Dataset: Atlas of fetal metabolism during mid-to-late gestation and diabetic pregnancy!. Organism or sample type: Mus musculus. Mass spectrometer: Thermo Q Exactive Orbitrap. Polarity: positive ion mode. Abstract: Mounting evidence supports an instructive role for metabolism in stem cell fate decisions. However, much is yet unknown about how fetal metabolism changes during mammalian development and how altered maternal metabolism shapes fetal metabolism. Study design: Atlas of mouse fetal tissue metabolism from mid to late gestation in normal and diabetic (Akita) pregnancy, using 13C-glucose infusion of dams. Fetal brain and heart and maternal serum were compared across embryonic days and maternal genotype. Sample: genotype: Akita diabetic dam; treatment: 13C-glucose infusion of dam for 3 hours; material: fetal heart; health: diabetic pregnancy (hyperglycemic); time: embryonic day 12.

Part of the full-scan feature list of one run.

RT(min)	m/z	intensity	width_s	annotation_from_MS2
1.60	451.1647	5.1e5	16
1.60	281.2483	4.8e5	19
1.60	308.2949	4.8e5	19
1.60	609.5205	4.8e5	19
1.60	386.1962	4.7e5	19
1.60	375.3107	4.5e5	19
1.60	107.0859	4.5e5	24
1.60	628.3814	4.3e5	22
1.60	544.3633	4.2e5	24
1.60	704.5221	4.0e5	32
1.60	323.3055	3.7e5	19
1.60	141.1369	3.3e5	22
1.64	280.2637	2.0e8	27
1.64	404.2069	1.3e8	22	C22H30NO6+
1.64	537.5356	4.6e7	27	C34H69N2O2+
1.64	387.1803	3.7e7	22
1.64	297.2900	2.0e7	30
1.64	243.1830	1.8e7	27
1.64	296.2583	1.2e7	24
1.64	278.2480	9.3e6	27
1.64	282.3296	4.7e6	35
1.64	485.3586	4.7e6	19
1.64	294.2427	4.4e6	24
1.64	403.1753	4.3e6	24
1.64	703.5750	2.7e6	33
1.64	267.1227	2.6e6	22
1.64	282.1530	2.6e6	33
1.64	188.1282	2.3e6	24
1.64	316.2118	2.2e6	19
1.64	563.6948	1.7e6	27
1.64	245.2264	1.0e6	30
1.64	270.2426	1.0e6	22
1.64	286.2374	9.8e5	22
1.64	269.2112	9.4e5	22
1.64	746.6059	9.2e5	24
1.64	105.0703	9.1e5	19
1.64	285.2059	7.2e5	16
1.64	422.3476	7.0e5	27
1.64	282.4090	7.0e5	33
1.64	352.3209	6.9e5	24
